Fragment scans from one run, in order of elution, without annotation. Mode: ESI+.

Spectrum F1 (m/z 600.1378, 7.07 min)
153.018:10 171.011:18 225.021:6 243.033:6 270.043:100 333.043:21 420.075:18

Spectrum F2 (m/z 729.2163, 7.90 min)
151.039:100 299.092:14 317.104:8 518.309:6 519.628:7 701.267:6

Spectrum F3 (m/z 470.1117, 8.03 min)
85.108:5 194.003:5 209.026:100 222.091:11 239.196:4 245.972:4 287.843:4 352.331:4

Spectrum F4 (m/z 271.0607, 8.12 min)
121.028:4 145.065:3 149.059:3 181.031:16 240.849:2 271.060:100

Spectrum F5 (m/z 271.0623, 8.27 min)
86.990:1 103.021:1 103.054:2 121.028:19 131.049:2 139.021:2 145.065:7 149.059:13 179.052:2 181.031:54 187.038:1 229.049:1 253.050:2 271.060:100

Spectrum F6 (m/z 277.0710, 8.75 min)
157.064:9 161.059:36 162.067:6 175.075:29 185.059:9 189.091:12 217.085:9 217.122:100 231.065:6 259.135:8 261.047:45

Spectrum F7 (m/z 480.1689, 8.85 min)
151.039:100 153.018:10 165.018:9 193.050:26 195.029:31 205.050:15 219.029:33 249.041:19 261.041:15 279.051:12 297.062:9 313.072:19 325.072:12 343.083:26

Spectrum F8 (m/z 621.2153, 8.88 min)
113.020:5 185.042:22 201.036:10 203.052:9 215.068:4 217.047:5 219.063:5 232.071:100 233.078:31 381.116:10 395.132:17 407.132:15 411.128:17 621.218:55

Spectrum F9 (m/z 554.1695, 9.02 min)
85.028:5 149.059:13 153.090:7 174.067:6 177.054:14 181.086:9 187.075:6 189.091:24 191.070:4 203.071:4 209.081:21 215.070:10 223.060:17 233.081:100

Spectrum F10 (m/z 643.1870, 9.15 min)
85.028:4 146.910:2 153.018:100 193.049:2 195.029:7 219.029:4 249.041:2 254.098:2 261.039:2 282.053:2 297.059:3 301.072:16 313.072:2 319.082:4

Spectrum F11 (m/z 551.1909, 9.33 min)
137.059:11 151.039:6 189.054:4 201.034:8 201.054:100 219.064:11 231.063:6 265.085:6 283.096:5 285.113:6 297.112:7 321.209:5 340.134:5 349.105:9

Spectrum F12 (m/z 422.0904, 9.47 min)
153.018:56 177.017:9 179.034:40 181.032:14 245.026:100 247.042:13 255.011:13 273.021:72 283.006:20 300.009:29 315.032:57 333.042:14 359.058:19 387.053:12

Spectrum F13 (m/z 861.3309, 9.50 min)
131.049:14 137.059:100 151.075:17 163.074:11 175.075:13 253.086:11 265.085:52 279.101:13 285.112:35 297.112:76 311.128:11 323.127:13 337.143:13 349.144:14

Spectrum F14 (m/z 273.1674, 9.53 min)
121.028:3 121.064:3 181.064:4 273.167:100

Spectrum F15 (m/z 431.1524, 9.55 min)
182.875:2 183.099:13 227.053:4 269.081:100 271.043:23 340.754:3 387.164:4 415.765:3

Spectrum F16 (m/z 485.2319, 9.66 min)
92.020:2 123.080:2 187.111:2 191.106:20 203.143:4 205.102:2 205.122:9 219.137:10 229.158:2 231.138:11 249.148:11 271.135:3 271.169:100 289.181:4

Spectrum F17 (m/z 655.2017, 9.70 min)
137.060:13 175.039:16 177.054:12 201.054:100 277.088:6 293.079:5 297.116:6 305.081:31 307.097:10 310.775:5 325.107:11 337.108:15 355.118:14 616.115:6

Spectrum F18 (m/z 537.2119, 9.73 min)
137.059:24 153.018:37 154.021:15 163.038:11 171.028:28 172.032:9 175.075:17 187.076:6 251.107:14 279.101:16 289.070:71 289.104:5 290.074:100 311.127:9

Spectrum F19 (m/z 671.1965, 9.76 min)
137.059:8 175.039:13 177.054:25 180.078:4 201.054:100 277.085:10 293.080:4 305.081:24 307.098:7 322.085:4 325.107:14 337.107:13 355.118:15 499.159:5

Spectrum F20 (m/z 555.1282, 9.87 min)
271.060:24 285.040:3 285.076:79 404.090:5 415.082:44 429.099:7 430.105:100 555.130:28

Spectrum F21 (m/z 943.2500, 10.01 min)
153.018:100 177.018:7 179.034:9 191.034:19 195.029:10 219.029:19 249.040:5 261.039:10 279.050:6 297.062:6 341.102:25 493.112:9 517.112:10 601.134:28

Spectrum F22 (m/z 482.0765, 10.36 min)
88.021:9 116.052:72 137.023:5 179.997:100 200.232:3 244.304:3 299.037:9 315.033:14 316.041:5 363.129:4 380.450:4

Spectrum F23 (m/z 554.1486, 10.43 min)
118.114:29 153.018:69 154.021:56 155.023:30 213.126:30 249.041:32 285.075:61 287.081:33 304.089:80 304.755:39 305.091:100 403.080:46 537.114:39

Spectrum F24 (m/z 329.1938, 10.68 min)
93.070:12 97.065:6 121.064:23 125.060:11 149.059:12 192.994:6 329.194:100

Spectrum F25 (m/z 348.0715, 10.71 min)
121.101:3 137.060:3 145.101:5 150.031:6 153.018:100 163.112:26 176.047:5 178.050:5 179.057:3 180.029:20 191.107:10 192.042:11 218.045:5 298.037:4

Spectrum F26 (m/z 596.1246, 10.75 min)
153.018:100 166.050:8 171.028:7 178.049:13 179.058:18 180.028:16 192.042:9 195.028:7 218.044:13 223.049:6 260.054:11 270.038:13 274.070:7 302.066:30

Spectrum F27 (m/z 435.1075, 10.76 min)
137.023:8 193.050:3 203.037:2 241.049:13 270.052:12 282.052:14 403.081:9 419.079:4 435.107:100

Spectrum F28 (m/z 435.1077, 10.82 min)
139.907:3 193.960:3 241.048:12 243.266:3 270.051:10 282.052:10 360.664:4 403.081:11 407.147:14 420.078:3 435.107:100

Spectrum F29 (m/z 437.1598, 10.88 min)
150.942:4 219.981:5 283.310:4 285.075:10 437.160:100

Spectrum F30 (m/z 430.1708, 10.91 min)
88.937:4 269.081:100 269.114:13 371.394:4

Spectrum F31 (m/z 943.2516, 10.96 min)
153.018:100 177.018:8 179.033:7 191.033:19 195.028:9 219.029:7 341.101:21 359.911:6 493.119:7 501.598:6 517.114:12 579.565:7 601.132:35 679.136:6

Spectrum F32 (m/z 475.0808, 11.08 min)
95.013:5 149.083:7 153.018:79 154.829:6 165.091:12 220.042:100 246.022:49 257.992:6 277.065:8 323.070:22 362.887:6 372.054:84 431.167:7

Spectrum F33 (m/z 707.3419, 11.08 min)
121.101:7 185.134:6 231.207:6 241.195:6 249.221:18 259.205:8 277.216:100 287.118:8 295.227:57 335.204:7 352.231:6 398.237:19 503.280:6

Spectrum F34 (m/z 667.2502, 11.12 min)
147.044:100 505.276:43 559.620:4 584.314:4 653.580:4

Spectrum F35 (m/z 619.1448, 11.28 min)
153.018:100 179.034:8 191.034:8 340.728:2 341.103:20 449.126:8 517.115:16 601.139:22

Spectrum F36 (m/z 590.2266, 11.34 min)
109.028:4 122.026:7 127.038:4 159.029:4 165.091:5 169.067:3 197.063:100 213.021:3 221.154:4 230.049:3 253.126:23 269.085:42 286.111:49 411.836:3

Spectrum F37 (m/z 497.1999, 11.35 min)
249.147:9 285.093:8 327.105:67 371.095:100 497.205:8

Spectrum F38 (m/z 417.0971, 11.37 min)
100.905:4 110.076:4 155.009:5 167.069:5 255.063:6 354.687:5 402.074:27 417.097:100

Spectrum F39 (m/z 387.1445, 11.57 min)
137.059:100 203.069:16 235.096:19 295.953:16 311.370:14

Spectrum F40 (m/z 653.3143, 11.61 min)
243.048:20 245.064:7 323.672:7 343.262:7 387.252:20 405.261:12 413.179:7 505.314:10 547.324:100 549.306:10 591.314:79 609.326:42 635.304:24 653.318:21

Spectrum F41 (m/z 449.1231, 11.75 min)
84.067:3 113.001:3 152.106:3 169.026:4 255.064:12 282.051:13 284.068:17 309.076:6 355.841:3 417.097:7 433.090:8 449.123:100

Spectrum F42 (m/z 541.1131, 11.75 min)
255.065:13 269.081:11 281.080:34 383.092:12 384.100:14 403.081:100 415.081:5 534.516:4 541.114:77

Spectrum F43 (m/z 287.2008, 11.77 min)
100.988:2 105.979:2 153.881:3 190.159:100 216.175:7 218.191:12

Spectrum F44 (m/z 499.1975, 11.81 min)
230.787:5 233.190:6 283.819:5 291.139:12 307.047:19 324.396:5 337.144:100 499.198:36

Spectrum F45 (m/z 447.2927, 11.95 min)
108.103:4 285.076:51 302.734:5 423.033:4 447.293:100

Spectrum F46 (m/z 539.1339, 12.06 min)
255.065:39 271.058:5 285.076:82 343.062:5 361.073:10 399.028:5 399.087:100 400.095:78

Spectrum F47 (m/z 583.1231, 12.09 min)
129.000:4 151.039:100 281.226:5 329.178:4 392.877:4 405.095:6 493.132:10 493.969:5 509.122:11 537.119:37 564.866:4 565.118:7

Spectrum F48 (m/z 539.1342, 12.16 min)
143.043:5 210.200:5 269.081:100 271.060:23 333.081:5 399.086:78 400.095:65

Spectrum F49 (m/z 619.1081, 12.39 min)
153.018:100 179.034:8 243.065:18 267.742:5 269.081:13 275.019:10 297.077:10 317.030:13 331.318:5 351.087:6 449.087:23 493.074:17

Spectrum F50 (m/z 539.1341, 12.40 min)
255.065:41 285.039:4 285.075:72 399.027:5 399.086:100 400.095:75 494.325:3 533.826:3 539.132:41

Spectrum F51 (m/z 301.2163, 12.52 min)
114.157:3 173.498:15 173.517:24 176.636:4 204.174:100 232.206:8 235.596:4

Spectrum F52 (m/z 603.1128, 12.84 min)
153.018:100 250.843:3 268.158:3 293.790:3 301.035:12 302.044:4 328.079:3

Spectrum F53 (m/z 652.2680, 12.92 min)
119.085:29 130.050:12 177.033:18 179.048:7 263.134:6 299.110:100 314.745:6 346.192:6 377.157:51 387.465:6 403.170:14 409.862:6 497.155:6

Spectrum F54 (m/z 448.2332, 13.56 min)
83.049:7 136.999:1 147.116:4 151.015:2 155.010:2 159.080:2 163.015:2 175.014:3 227.045:3 239.046:3 260.992:24 337.023:100 337.092:2 393.086:33

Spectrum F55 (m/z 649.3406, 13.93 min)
91.755:3 96.327:3 99.523:3 107.200:3 110.967:4 148.522:7 173.511:12 251.679:4 487.288:47 649.341:100

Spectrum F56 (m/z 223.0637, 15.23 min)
94.067:13 110.650:14 118.325:14 124.123:14 136.800:15 142.191:13 150.548:14 170.582:13 173.512:100 209.012:22

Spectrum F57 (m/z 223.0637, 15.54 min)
84.941:100 89.020:94 102.094:84 174.153:91

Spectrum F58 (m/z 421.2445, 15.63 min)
85.101:6 92.061:6 149.023:24 150.026:12 151.028:12 180.127:6 236.126:7 291.194:100 345.024:8 375.252:8 376.260:31

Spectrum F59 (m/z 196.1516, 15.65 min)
81.000:18 81.069:17 89.041:2 91.057:100 93.036:12 95.015:12 96.995:9 105.073:2 107.052:10 109.067:1 110.010:1 114.073:2 117.073:3 162.843:1

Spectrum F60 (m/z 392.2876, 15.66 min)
96.104:2 149.023:100 150.026:50 168.037:2 374.234:6

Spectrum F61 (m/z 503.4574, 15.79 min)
123.116:22 156.937:2 279.836:2 364.321:28 402.376:4 430.300:3 430.368:100 430.439:2 503.458:25

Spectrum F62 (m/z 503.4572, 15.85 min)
99.958:5 123.116:26 159.838:5 169.808:5 364.321:28 393.392:5 430.368:100 503.459:28

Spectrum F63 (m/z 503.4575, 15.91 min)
123.116:25 364.321:23 430.368:100 452.828:4 503.458:25

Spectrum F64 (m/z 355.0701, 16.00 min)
91.057:46 98.973:6 109.101:11 237.153:7 254.823:6 254.903:7 268.978:27 285.010:100 290.891:6 303.020:8 308.902:9

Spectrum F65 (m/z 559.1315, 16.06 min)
111.124:5 123.116:13 218.004:5 233.189:10 309.266:4 420.383:13 466.496:5 486.430:41 559.132:100

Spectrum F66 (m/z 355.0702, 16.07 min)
91.057:59 95.085:3 109.101:3 267.001:5 268.978:24 285.010:100 285.046:4 303.020:17 308.901:3

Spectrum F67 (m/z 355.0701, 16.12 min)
91.057:52 248.281:3 261.013:3 266.998:4 268.978:21 285.010:100 303.020:12 308.900:4 317.674:4

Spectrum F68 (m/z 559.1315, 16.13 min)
101.876:5 123.116:17 231.004:5 420.385:12 486.431:47 504.691:5 559.132:100

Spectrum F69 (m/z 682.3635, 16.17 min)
146.094:5 297.279:9 311.293:10 333.655:6 337.024:22 393.086:29 469.121:13 525.181:61 581.243:100 637.308:6

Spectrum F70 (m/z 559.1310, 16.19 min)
91.045:5 123.116:26 298.787:6 368.776:7 375.037:7 420.383:32 450.367:6 486.431:100 506.839:6 542.063:6 559.133:35

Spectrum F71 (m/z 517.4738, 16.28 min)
123.116:51 133.837:4 317.831:4 378.335:17 444.384:100 517.474:31

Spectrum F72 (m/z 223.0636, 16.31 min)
82.915:16 119.806:16 173.516:100 209.012:40

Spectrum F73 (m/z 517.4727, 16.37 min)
123.116:35 213.085:4 288.926:4 297.721:4 341.733:5 378.336:24 444.384:100 517.472:31

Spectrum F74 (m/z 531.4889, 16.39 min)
91.073:3 93.086:3 123.116:33 392.353:25 430.407:6 458.399:100 531.490:28

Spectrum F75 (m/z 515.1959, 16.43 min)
114.155:4 430.278:3 447.153:3 453.194:3 515.196:100

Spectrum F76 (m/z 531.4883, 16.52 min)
82.100:5 123.116:36 136.971:5 136.987:5 165.043:5 269.278:5 284.078:5 392.352:36 458.400:100 531.488:40

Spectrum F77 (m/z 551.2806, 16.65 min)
101.895:3 104.992:3 116.992:4 120.987:4 160.981:17 221.004:3 251.051:4 287.245:3 301.210:20 470.242:3 491.260:13 533.269:25 551.280:100

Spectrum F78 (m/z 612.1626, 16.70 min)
223.064:21 225.043:25 227.022:6 243.299:5 281.052:11 285.007:12 299.062:100 355.070:35 435.672:5

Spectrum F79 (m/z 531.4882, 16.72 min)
123.116:37 225.900:4 392.352:21 458.400:100 523.718:4 531.488:38

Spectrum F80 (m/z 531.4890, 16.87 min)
123.116:32 265.830:3 392.353:30 458.399:100 531.488:36

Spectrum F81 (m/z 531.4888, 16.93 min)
105.117:4 123.116:30 137.082:4 188.137:5 192.022:5 198.858:4 392.352:28 458.400:100 531.488:37

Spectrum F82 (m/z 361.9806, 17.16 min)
88.021:20 90.017:5 93.120:4 116.052:100 118.048:34 216.989:4 231.971:14 233.966:8 327.813:4

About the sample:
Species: Sorghum bicolor
Acquired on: Orbitrap Fusion
Material: root
Strain: accession PI29
Method: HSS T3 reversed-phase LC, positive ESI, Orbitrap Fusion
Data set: Sorghum Root Metabolomics
